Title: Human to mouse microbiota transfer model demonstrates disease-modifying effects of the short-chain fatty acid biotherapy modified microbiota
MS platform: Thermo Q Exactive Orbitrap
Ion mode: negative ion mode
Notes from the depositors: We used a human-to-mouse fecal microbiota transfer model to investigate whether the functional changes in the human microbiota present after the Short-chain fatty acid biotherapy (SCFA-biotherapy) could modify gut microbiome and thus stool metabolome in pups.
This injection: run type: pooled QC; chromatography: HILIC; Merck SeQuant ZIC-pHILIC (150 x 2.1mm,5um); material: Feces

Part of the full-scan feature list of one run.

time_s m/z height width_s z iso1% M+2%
242 440.2674 2.0e6 5 - - -
242 507.2734 1.9e6 9 - - -
242 457.3360 1.8e6 13 - - -
243 410.1633 2.4e6 9 - - -
243 332.2511 1.8e6 7 - - -
244 501.1724 2.0e6 14 - - -
245 369.2275 2.6e6 50 - - -
245 327.2483 2.0e6 23 - - -
246 491.2774 1.8e6 5 - - -
247 447.3470 2.5e6 23 - - -
250 584.3559 2.2e6 20 - - -
250 485.1770 2.2e6 10 - - -
250 367.2118 2.0e6 5 - - -
251 471.3126 2.4e6 24 - - -
251 187.0966 1.7e6 8 - - -
252 472.3502 3.0e6 49 - - -
252 425.2507 2.6e6 35 - - -
252 322.6180 2.4e6 19 - - -
252 186.0804 1.9e6 20 - - -
252 183.1025 1.4e6 12 - - -
253 557.3284 2.9e6 33 - - -
253 583.2791 2.5e6 20 - - -
253 275.1488 2.4e6 8 - - -
253 354.2727 2.3e6 26 - - -
253 377.2317 1.9e6 22 - - -
253 311.1859 1.8e6 7 - - -
253 563.2672 1.7e6 5 - - -
254 316.2571 2.4e6 30 - - -
254 325.2018 2.3e6 36 - - -
255 277.1562 2.7e6 18 - - -
255 315.6277 2.2e6 8 - - -
255 94.9804 1.6e6 5 - - -
255 235.1700 1.9e6 38 - - -
255 371.2432 1.4e6 10 - - -
256 305.1755 2.5e6 16 - - -
256 482.3019 1.7e6 10 - - -
257 532.3021 2.6e6 24 - - -
257 324.1307 2.5e6 43 - - -
257 285.2067 1.9e6 9 - - -
257 650.3466 1.9e6 23 - - -
258 436.2819 3.0e6 47 - - -
259 327.2529 2.2e6 13 - - -
259 283.1903 2.0e6 11 - - -
259 487.3063 1.9e6 27 - - -
259 283.2063 1.7e6 12 - - -
260 322.2747 3.0e6 47 - - -
260 247.1621 2.1e6 9 - - -
260 179.5926 1.8e6 23 - - -
261 343.2285 2.4e6 8 - - -
261 462.2980 2.2e6 15 - - -
261 265.1459 1.9e6 13 - - -
261 187.5899 1.5e6 6 - - -
262 359.2798 2.1e6 24 - - -
263 313.1079 2.9e6 30 - - -
263 293.1756 2.5e6 16 - - -
263 445.3312 1.8e6 6 - - -
264 395.1669 2.5e6 17 - - -
264 512.3329 2.1e6 4 - - -
264 269.2117 1.7e6 5 - - -
264 169.1229 1.5e6 12 - - -
264 129.0919 1.2e6 5 - - -
265 459.3752 2.3e6 31 - - -
265 349.0018 2.0e6 27 - - -
265 234.6109 1.5e6 7 - - -
265 599.3170 1.4e6 6 - - -
265 250.1535 2.7e6 9 - - -
265 219.1750 2.7e6 42 - - -
265 582.2833 1.9e6 13 - - -
265 391.2123 1.7e6 13 - - -
266 301.1442 2.0e6 12 - - -
266 155.6093 1.8e6 18 - - -
266 317.6399 1.6e6 9 - - -
267 373.2587 2.8e6 54 - - -
267 457.3360 1.6e6 6 - - -
269 255.1340 2.7e6 16 - - -
269 316.1344 2.7e6 37 - - -
269 589.3008 2.3e6 13 - - -
269 404.2729 1.6e6 15 - - -
270 475.2558 1.6e6 14 - - -
271 524.2994 2.0e6 12 - - -
271 442.2803 1.7e6 12 - - -
273 449.3263 2.3e6 31 - - -
273 285.2699 1.3e6 9 - - -
274 941.5085 2.6e6 15 - - -
274 371.2434 1.5e6 16 - - -
274 512.3322 1.5e6 11 - - -
274 445.2011 1.4e6 6 - - -
274 316.6333 2.5e6 8 - - -
274 490.3607 2.3e6 21 - - -
274 275.2014 1.6e6 26 - - -
274 393.2897 1.5e6 5 - - -
275 312.2267 2.2e6 5 - - -
275 471.3135 2.0e6 23 - - -
275 377.2314 1.3e6 10 - - -
276 395.1649 2.8e6 6 - - -
276 504.3398 2.6e6 46 - - -
276 605.4050 2.2e6 27 - - -
276 513.2710 2.2e6 20 - - -
276 399.1923 2.0e6 6 - - -
276 187.0967 1.5e6 22 - - -
